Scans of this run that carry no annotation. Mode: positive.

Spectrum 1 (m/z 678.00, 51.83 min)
Mz: [278.284,290.284,292.299,537.487,264.268,175.133,279.287,291.287,233.175,538.491,266.284,157.122,546.524,149.023,495.265,376.252,340.357,293.302,265.271,296.295,184.073,227.200,551.328,547.524,173.133,523.472,159.138,564.534]
abundance: [100,37,24,20,20,17,15,12,8,7,7,6,6,5,5,5,4,4,3,3,3,3,3,2,2,2,2,2]

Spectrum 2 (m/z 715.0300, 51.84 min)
Mz: [175.133,357.188,227.200,149.023,233.174,184.073,157.122,494.193,193.068,358.192,493.187,195.084,343.172,495.200,271.115,508.511,520.300,465.192,522.260,551.264,355.172,328.185,300.118,466.197,517.275,389.160,149.096,694.617]
abundance: [100,97,62,59,48,42,38,37,35,33,31,26,25,23,23,20,19,17,17,15,15,14,13,12,12,12,11,11]

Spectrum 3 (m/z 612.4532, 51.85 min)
Mz: [175.133,227.200,157.122,233.174,149.023,285.009,355.070,299.061,610.475,239.094,199.169,309.278,356.071,159.138,286.009,133.086,176.136,357.067,287.007,291.215,228.204,167.055,300.062,362.140,184.073,447.291,478.328,505.334]
abundance: [100,77,42,41,33,31,29,24,22,16,15,14,14,12,12,11,10,9,9,9,9,8,7,7,7,7,7,7]

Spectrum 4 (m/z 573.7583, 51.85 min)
Mz: [175.133,157.122,233.175,149.023,182.190,413.266,311.294,312.297,465.428,478.329,133.086,159.138,301.139,227.201,362.140,176.136,464.314,291.216,563.374,174.072,185.078,505.333,458.410,251.185,282.278,447.290,173.118,389.251]
abundance: [100,45,38,25,20,19,16,16,13,13,10,8,8,8,7,7,7,7,6,6,6,6,6,6,5,5,5,5]

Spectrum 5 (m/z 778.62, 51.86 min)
Mz: [167.034,184.073,175.133,227.200,241.179,299.061,285.009,355.069,233.175,327.288,259.191,359.029,255.231,478.328,307.263,168.037,225.042,357.066,360.028,342.298,389.158,356.069,464.313,679.457,223.063,340.355,185.077,300.061]
abundance: [100,92,36,35,24,20,20,18,18,16,16,14,13,12,10,9,9,5,5,5,5,4,4,4,4,4,4,4]

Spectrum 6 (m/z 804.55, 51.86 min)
Mz: [413.266,414.269,301.141,302.144,415.272,189.016,175.133,171.005,184.073,233.175,227.200,283.019,357.210]
abundance: [100,33,28,7,5,5,5,4,3,2,2,1,1]

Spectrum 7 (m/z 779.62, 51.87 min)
Mz: [167.034,175.133,184.073,227.200,233.175,327.288,241.179,255.232,259.190,299.062,355.069,307.262,285.009,168.037,478.330,359.027,357.066,291.216,225.042,286.009,309.225,300.061,413.265,342.299,356.069,464.313,176.136,361.028]
abundance: [100,60,56,38,28,21,21,19,17,12,11,10,10,9,8,7,7,7,7,7,6,6,6,6,6,6,5,5]

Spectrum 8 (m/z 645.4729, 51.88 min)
Mz: [175.133,278.284,233.175,157.122,149.023,500.482,264.269,279.288,227.201,262.253,256.263,501.486,176.136,292.300,474.311,505.331,280.263,563.378,234.178,159.138,535.333,264.064,184.074,291.216,251.185,309.226,621.423,265.272]
abundance: [100,78,45,43,37,28,23,23,15,15,11,11,11,10,9,6,6,6,6,5,5,5,4,4,4,4,4,4]

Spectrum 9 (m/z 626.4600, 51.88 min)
Mz: [149.023,227.200,175.133,157.122,233.175,299.062,355.069,167.034,278.284,285.009,359.029,264.268,159.138,150.027,225.043,176.136,251.184,283.262,223.063,291.216,356.068,133.086,184.073,309.226,478.330,215.165,264.065,383.884]
abundance: [100,96,87,39,31,12,12,12,11,11,11,10,9,7,7,7,7,7,6,6,6,4,4,3,3,3,3,3]

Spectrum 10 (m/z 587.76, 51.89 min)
Mz: [474.313,418.250,475.316,227.200,255.232,175.133,419.254,530.375,362.187,157.122,256.235,228.204,476.319,531.380,233.175,413.265,283.262,149.023,478.329,199.169,420.257,176.136,264.066,133.086,362.145,324.209,363.190]
abundance: [100,36,36,34,32,17,11,10,8,7,6,6,6,5,5,4,4,4,3,3,2,2,1,1,1,1,1]

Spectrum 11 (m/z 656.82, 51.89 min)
Mz: [175.133,462.189,233.175,157.122,290.284,227.200,389.160,390.166,278.284,463.192,149.023,195.084,291.216,176.136,159.138,621.414,367.268,430.216,391.168,309.226,416.146,234.178,464.189,251.186,358.196,563.380,291.287,173.133]
abundance: [100,48,44,41,36,34,29,27,19,16,14,12,10,10,10,9,8,8,8,8,7,7,7,6,6,6,6,5]

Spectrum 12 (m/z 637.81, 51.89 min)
Mz: [175.133,233.175,149.023,157.122,389.160,340.357,390.167,462.188,195.084,176.136,171.102,184.073,291.216,621.417,159.138,505.334,447.294,227.200,367.268,284.258,133.086,563.380,231.159,251.185,358.195,173.117,234.178,167.034]
abundance: [100,45,41,39,19,18,16,13,13,11,10,10,9,9,8,8,8,8,7,7,7,7,7,7,7,6,6,6]

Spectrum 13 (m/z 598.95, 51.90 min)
Mz: [175.133,157.122,149.023,233.175,471.302,255.231,227.201,176.137,159.138,413.267,133.086,505.334,291.216,563.371,309.227,251.185,527.365,389.248,367.268,447.291,349.258,167.034,158.126,478.329,173.117,234.178,411.283,425.310]
abundance: [100,44,43,39,20,13,12,12,9,9,8,7,7,7,7,6,5,5,5,5,5,5,5,4,4,4,4,4]

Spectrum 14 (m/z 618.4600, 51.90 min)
Mz: [175.133,157.122,233.174,149.023,184.073,227.201,176.137,309.226,133.086,159.138,291.217,367.268,478.324,251.184,505.335,563.375,173.118,572.541,158.126,362.141,137.107,349.258,193.143,215.164,447.290,228.232,389.252,464.309]
abundance: [100,41,37,20,16,13,11,9,7,7,7,6,6,6,5,5,4,4,4,4,3,3,3,2,2,2,2,2]

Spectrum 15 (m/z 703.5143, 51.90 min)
Mz: [184.073,175.133,149.023,312.326,290.284,233.175,285.009,157.122,299.061,355.070,227.201,359.028,356.070,357.068,307.263,361.026,300.062,360.028,287.007,286.010,301.059,225.042,223.064,561.488,313.329,283.262,278.284,604.525]
abundance: [100,36,27,21,18,15,15,15,13,13,13,11,10,9,8,8,7,7,7,7,7,6,5,5,5,5,5,4]

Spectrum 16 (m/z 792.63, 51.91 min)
Mz: [283.263,227.200,255.232,284.266,228.204,256.235,175.133,184.074,233.174,285.269,340.357,229.206,307.262,413.266,762.431,257.238]
abundance: [100,89,60,22,17,12,6,5,3,2,2,1,1,1,1,1]

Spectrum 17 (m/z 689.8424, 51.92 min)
Mz: [290.284,278.284,175.133,149.023,233.175,157.122,291.287,184.073,227.200,279.287,304.299,292.299,255.232,558.525,176.136,291.217,159.138,301.140,413.265,389.250,679.458,388.252,167.034,447.293,150.026,621.420,307.263,505.333]
abundance: [100,58,47,27,21,18,16,14,14,9,8,7,6,6,6,5,5,4,4,4,4,4,3,3,3,3,3,3]

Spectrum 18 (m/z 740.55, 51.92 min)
Mz: [551.503,552.506,184.073,299.061,175.133,313.273,359.028,553.509,233.174,549.488,157.122,167.056,344.976,413.266,239.095,537.487,300.062,225.043,227.200,167.034,559.469,550.492,314.277,285.009,307.262,299.258,414.268,327.289]
abundance: [100,43,34,19,16,11,9,8,7,6,6,5,5,4,4,4,4,4,3,3,3,3,3,2,2,2,2,2]

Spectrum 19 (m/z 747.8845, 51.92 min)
Mz: [184.073,175.133,185.077,233.175,309.278,157.122,186.078,195.003,167.034,195.084,227.200,307.263,561.487,551.256,478.329,413.266,176.136,159.138,550.254,291.215,563.502,299.061,310.282,551.503,313.272]
abundance: [100,15,15,7,7,5,5,5,4,3,2,2,2,2,2,2,2,1,1,1,1,1,1,1,1]

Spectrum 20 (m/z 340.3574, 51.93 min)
Mz: [340.357,57.071,88.076,83.086,71.086,69.071,97.102,95.086,102.092,81.071,85.102,121.102,109.102,135.117,111.117,149.133,67.055,93.070,97.065,107.086,55.055,74.061,116.107,100.076,123.117,125.096,111.081,139.111]
abundance: [100,14,14,12,12,9,9,9,8,7,6,5,5,5,4,3,3,3,3,3,3,3,3,2,2,2,2,2]

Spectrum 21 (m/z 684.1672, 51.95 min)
Mz: [175.133,460.362,149.023,442.351,236.149,157.122,233.174,359.028,461.366,604.526,290.284,443.355,278.284,355.069,602.510,458.348,285.009,227.200,299.060,225.042,605.532,239.095,167.034,176.136,606.541,682.564,279.286,603.518]
abundance: [100,91,89,40,39,37,36,33,29,27,21,16,16,16,14,14,13,13,12,12,11,11,11,10,10,10,9,9]

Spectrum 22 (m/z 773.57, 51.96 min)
Mz: [175.133,413.266,233.174,184.073,414.269,301.142,307.262,176.136,291.216,383.202,478.327,299.061,234.178,227.200,505.332,225.042,359.027,355.067,167.034,367.269,251.185,329.178,679.460,173.117,285.009,563.372,621.418,309.226]
abundance: [100,45,45,38,19,14,11,11,11,11,9,7,6,6,6,6,6,5,3,3,3,3,3,3,3,3,3,3]

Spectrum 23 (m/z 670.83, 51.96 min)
Mz: [175.133,227.200,149.023,233.174,157.122,446.348,236.148,290.284,460.364,176.136,447.351,428.336,359.027,223.062,291.217,299.061,340.357,285.009,251.185,442.352,361.024,234.178,159.138,167.034,355.069,360.027,283.262,225.042]
abundance: [100,87,74,47,41,27,21,15,13,13,12,12,12,12,12,11,11,10,9,9,8,8,8,7,7,7,7,7]

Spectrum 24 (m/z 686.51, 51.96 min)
Mz: [149.023,175.133,460.363,157.122,684.575,233.174,236.149,290.284,442.352,461.366,359.028,604.528,355.069,299.062,443.355,167.034,176.136,225.042,285.010,360.027,227.200,150.027,547.472,361.027,605.529,255.231,278.284,184.073]
abundance: [100,63,49,32,30,27,26,23,22,20,19,15,12,12,10,10,9,9,9,9,8,7,7,7,7,6,5,5]

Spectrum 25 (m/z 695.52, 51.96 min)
Mz: [278.284,175.133,162.112,149.023,616.526,279.288,677.618,292.299,233.174,290.284,590.551,157.122,336.326,157.086,617.529,264.268,678.623,266.284,675.602,380.316,291.287,352.322,633.627,472.363,227.201,676.606,144.102,460.363]
abundance: [100,40,34,30,25,24,23,20,19,18,16,16,12,12,11,10,9,9,9,8,8,8,7,7,7,7,6,6]

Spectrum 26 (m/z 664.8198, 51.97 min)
Mz: [523.472,278.284,175.133,524.475,264.268,157.122,233.175,292.300,495.265,279.287,227.200,340.357,149.023,184.073,359.028,496.269,439.201,265.272,280.298,525.482,535.335,299.258,268.263,293.303,176.136,291.216,298.310,266.283]
abundance: [100,98,83,47,37,34,31,30,27,26,25,24,20,19,17,13,11,10,10,10,10,9,9,9,8,7,7,7]

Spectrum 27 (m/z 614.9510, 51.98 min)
Mz: [175.133,233.175,227.200,309.279,307.263,199.169,572.538,311.294,291.215,176.136,413.265,184.073,228.204,478.328,277.216,554.528,310.281,362.139,234.178,264.065,358.067,356.069,367.269,173.117,357.067,251.185,309.226,299.061]
abundance: [100,48,42,19,19,17,11,10,10,10,9,8,8,7,7,7,7,7,6,6,6,6,6,5,5,5,5,5]

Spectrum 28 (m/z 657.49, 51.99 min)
Mz: [175.133,462.189,157.122,233.175,290.284,227.200,390.166,389.160,278.284,463.193,195.084,149.023,291.217,563.376,176.136,173.133,505.335,621.419,430.216,447.293,159.138,391.167,416.147,291.287,309.227,389.245,234.179,156.033]
abundance: [100,46,44,43,34,33,28,27,20,14,12,12,11,11,10,10,10,10,9,9,9,8,8,7,7,6,6,6]

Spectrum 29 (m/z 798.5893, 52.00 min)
Mz: [149.023,71.086,167.034,57.071,150.027,59.050,113.133]
abundance: [100,15,11,9,9,4,1]

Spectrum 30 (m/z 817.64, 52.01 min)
Mz: [227.200,309.278,310.282,228.204,299.061,359.028,355.070,285.009,225.043,356.070,300.062,360.029,175.133,286.009,239.094,283.018,184.073,344.976,429.262,223.063,427.247,311.286,233.174,558.521,268.978,307.264,281.049,815.611]
abundance: [100,85,20,15,13,12,12,11,4,3,3,3,3,3,3,3,3,2,2,2,2,2,1,1,1,1,1,1]

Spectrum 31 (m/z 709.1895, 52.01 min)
Mz: [184.073,175.133,693.613,233.174,227.200,185.077,157.122,162.112,278.284,149.023,413.266,290.283,176.136,291.215,159.138,186.077,536.540,307.263,228.203,649.624,234.178,532.506,309.227,367.268,173.118,537.486,472.362,292.299]
abundance: [100,42,24,19,18,17,17,12,11,11,6,5,5,5,4,4,4,4,4,4,3,3,3,3,2,2,2,2]

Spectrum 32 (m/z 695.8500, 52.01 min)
Mz: [278.284,175.133,149.023,162.112,279.287,616.527,233.174,290.284,677.618,292.299,157.122,157.086,291.287,336.326,590.547,264.269,617.532,266.284,678.619,472.363,460.364,227.200,675.602,144.102,352.321,413.265,236.149,621.421]
abundance: [100,49,46,38,31,28,26,26,22,21,20,16,13,13,13,12,11,11,11,10,9,9,9,9,8,8,8,7]

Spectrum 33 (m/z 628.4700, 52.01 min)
Mz: [149.023,227.200,175.133,309.278,157.122,233.174,199.169,228.204,167.034,285.009,355.070,299.060,278.283,176.136,264.268,159.138,133.086,184.074,356.070,158.125,223.063,177.054,251.185,283.263,621.416,150.027,309.226,300.065]
abundance: [100,97,70,34,30,23,22,16,14,11,9,8,8,7,7,6,6,4,4,4,4,3,3,3,3,3,3,3]

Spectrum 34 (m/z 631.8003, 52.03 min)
Mz: [175.133,233.174,157.122,309.279,149.023,199.169,227.200,413.262,228.204,310.282,278.283,159.138,264.267,251.185,311.292,176.136,133.086,301.140,173.117,255.231,367.269,184.073,234.179,291.212,447.291,150.027,563.377,279.287]
abundance: [100,43,43,35,33,27,17,11,10,9,8,8,7,7,7,7,7,7,6,6,6,6,6,5,3,3,3,3]

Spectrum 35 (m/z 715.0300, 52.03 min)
Mz: [175.133,357.188,184.073,149.023,227.200,233.175,157.122,494.193,493.187,358.191,193.068,495.200,195.084,616.529,508.508,343.171,271.115,522.259,520.302,465.190,176.136,694.619,551.265,328.184,617.534,355.172,291.216,621.421]
abundance: [100,79,72,72,61,47,41,30,25,25,24,22,20,20,19,19,18,15,13,13,12,12,11,11,11,10,10,10]

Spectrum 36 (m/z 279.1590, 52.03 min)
Mz: [149.023,179.000,118.943,160.989,136.953,57.071,150.027,90.948,180.002,109.032,71.086,81.001,133.065,177.005,226.893,72.938,135.081,219.047,117.946,116.964,105.070,141.000,197.011,89.940,116.948,208.883,81.070,101.060]
abundance: [100,44,25,21,16,15,9,3,3,3,3,3,2,2,2,2,2,2,1,1,1,1,1,1,1,1,1,1]

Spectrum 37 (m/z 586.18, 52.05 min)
Mz: [227.200,255.232,474.312,175.133,228.204,157.122,418.250,475.316,233.174,256.236,283.262,199.169,530.375,149.023,472.305,478.329,419.253,471.299,176.136,413.267,531.377,130.159,133.086,159.138,313.273,203.093,363.143,416.239]
abundance: [100,77,39,27,13,13,11,10,9,8,8,7,6,5,3,3,3,2,2,2,2,1,1,1,1,1,1,1]

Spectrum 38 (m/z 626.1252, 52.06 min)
Mz: [175.133,149.023,227.200,157.122,233.175,264.269,278.283,355.069,283.262,167.034,159.138,299.061,176.136,285.007,291.217,413.267,225.043,150.027,362.138,621.412,309.227,223.063,251.184,359.028,383.883,133.086,173.117,236.878]
abundance: [100,98,96,44,34,19,15,13,12,11,11,10,9,8,5,5,5,5,4,4,4,4,4,4,4,4,3,3]

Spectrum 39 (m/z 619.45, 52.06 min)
Mz: [175.133,233.174,184.073,227.200,291.216,309.226,234.178,478.328,176.136,505.333,453.219,563.376,574.554,340.355,362.137,617.598,389.249,447.292,367.269,173.117,174.071,193.143,251.185,228.232,509.282,425.308,215.164,175.070]
abundance: [100,40,13,12,12,11,9,8,8,7,7,4,4,4,3,3,3,3,3,3,3,3,3,3,3,3,3,3]

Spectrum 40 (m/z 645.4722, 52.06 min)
Mz: [175.133,535.334,233.175,157.122,278.284,149.023,500.484,591.397,262.253,264.267,279.287,501.485,292.299,280.262,227.201,265.269,479.275,176.136,264.065,159.138,234.179,256.263,447.290,563.377,304.098,363.148,173.117,203.093]
abundance: [100,78,47,42,40,28,24,19,18,17,17,15,11,11,11,8,7,6,6,6,5,5,5,4,3,3,3,3]

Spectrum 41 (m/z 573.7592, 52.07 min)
Mz: [175.133,157.122,149.023,233.174,413.265,182.190,478.330,227.200,312.297,133.086,465.429,311.294,255.233,176.136,309.225,159.138,447.291,158.126,464.312,362.140,283.263,563.374,291.215,301.141,173.117,185.079,215.164,167.034]
abundance: [100,53,36,34,19,16,13,13,13,11,11,11,10,9,8,8,7,7,7,7,7,6,6,6,6,5,3,3]

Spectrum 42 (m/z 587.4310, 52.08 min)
Mz: [255.232,227.200,175.133,474.313,228.204,256.235,157.122,418.249,233.175,475.316,283.262,199.169,413.267,149.023,478.329,530.377,419.254,362.141,176.136,174.072,133.086,264.065,291.216,301.140,159.138,328.180,464.310,313.274]
abundance: [100,96,33,30,21,20,16,11,10,10,9,8,7,6,5,5,4,4,3,3,3,3,3,2,2,2,2,1]

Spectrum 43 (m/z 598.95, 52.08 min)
Mz: [175.133,157.122,233.175,149.023,255.232,227.201,471.302,176.136,413.267,447.291,159.138,505.334,133.086,563.378,291.216,173.118,251.185,389.250,367.269,234.177,309.228,167.034,158.126,362.140,264.065,215.164,478.329,309.278]
abundance: [100,47,38,37,15,12,11,10,10,9,9,9,8,8,8,7,7,6,6,5,5,5,5,4,4,4,4,4]

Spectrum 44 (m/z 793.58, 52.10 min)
Mz: [283.263,227.200,255.232,284.266,256.235,228.204,175.133,184.073,233.174,340.357,285.269,257.238,413.268,307.263,167.034,229.207]
abundance: [100,93,91,24,23,18,8,6,4,3,2,2,2,2,1,1]

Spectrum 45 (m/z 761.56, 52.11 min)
Mz: [184.073,175.133,227.200,299.061,355.070,285.009,233.175,368.388,393.297,359.028,157.122,369.392,225.043,300.062,356.071,478.328,307.263,185.077,223.063,286.010,360.029,357.068,301.059,228.204,255.232,176.137,361.024,195.003]
abundance: [100,33,32,23,22,20,17,16,16,15,12,12,10,9,9,9,8,8,6,6,6,6,5,5,5,4,4,4]

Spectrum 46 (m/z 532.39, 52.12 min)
Mz: [413.267,175.133,235.977,251.046,253.988,157.122,301.141,414.270,177.088,233.174,377.188,227.200,307.961,281.983,426.798,277.264,245.981,149.023,193.120,362.140,254.989,381.799,236.979,239.095,225.042,174.072,159.138,305.294]
abundance: [100,60,45,42,40,29,28,27,24,20,16,14,14,13,12,12,11,11,9,8,8,8,8,7,7,7,7,7]

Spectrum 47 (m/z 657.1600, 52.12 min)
Mz: [175.133,462.189,233.175,390.167,389.160,157.122,290.284,227.200,278.284,463.192,195.084,430.217,156.032,416.147,149.023,391.169,358.195,464.188,176.136,376.252,291.217,621.419,159.138,173.133,309.227,563.378,234.178,291.287]
abundance: [100,70,44,44,43,42,39,33,24,23,17,17,14,13,12,11,10,10,10,10,9,9,9,9,8,8,7,7]

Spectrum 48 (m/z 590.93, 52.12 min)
Mz: [175.133,285.009,157.122,355.069,233.174,299.062,149.023,239.095,227.201,238.253,255.231,256.235,478.328,133.086,418.994,228.204,413.265,573.540,268.978,159.138,572.538,176.136,167.055,309.227,574.551,344.976,554.527,527.482]
abundance: [100,95,50,47,36,32,28,28,27,20,18,17,14,14,13,13,12,11,11,9,9,9,8,7,7,7,7,6]

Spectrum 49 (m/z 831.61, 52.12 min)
Mz: [175.133,233.175,184.073,227.200,237.010,299.061,307.263,329.057,355.070,359.028,413.265,285.009,441.297,225.042,283.018,829.578,176.137,572.534,291.215,478.327,309.278,325.273,239.093,234.178,679.467,309.226,391.014,301.140]
abundance: [100,47,46,38,36,36,33,26,21,20,19,19,16,16,13,13,12,11,11,10,9,9,8,8,7,7,7,6]

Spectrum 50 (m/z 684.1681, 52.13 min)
Mz: [460.363,442.353,236.149,461.367,175.133,149.023,443.355,359.028,233.175,157.122,604.524,444.363,144.102,227.200,162.112,602.512,237.153,606.543,578.548,355.069,462.371,290.284,299.064,285.011,605.527,603.513,176.138,307.264]
abundance: [100,42,35,32,18,14,13,8,8,7,6,6,6,5,4,4,4,4,4,3,3,3,3,3,2,2,2,2]

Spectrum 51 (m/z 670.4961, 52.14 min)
Mz: [175.133,227.201,149.023,233.175,157.122,446.348,236.149,290.284,460.361,359.028,225.042,291.216,285.010,299.061,361.027,223.063,167.034,283.263,428.336,176.137,360.031,355.069,159.138,340.357,234.178,447.351,349.258,505.333]
abundance: [100,90,85,47,41,25,16,15,14,13,12,12,11,11,10,10,10,9,9,9,9,8,8,7,7,7,6,6]

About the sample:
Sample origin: Theonella swinhoei
Acquired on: Q Exactive
Study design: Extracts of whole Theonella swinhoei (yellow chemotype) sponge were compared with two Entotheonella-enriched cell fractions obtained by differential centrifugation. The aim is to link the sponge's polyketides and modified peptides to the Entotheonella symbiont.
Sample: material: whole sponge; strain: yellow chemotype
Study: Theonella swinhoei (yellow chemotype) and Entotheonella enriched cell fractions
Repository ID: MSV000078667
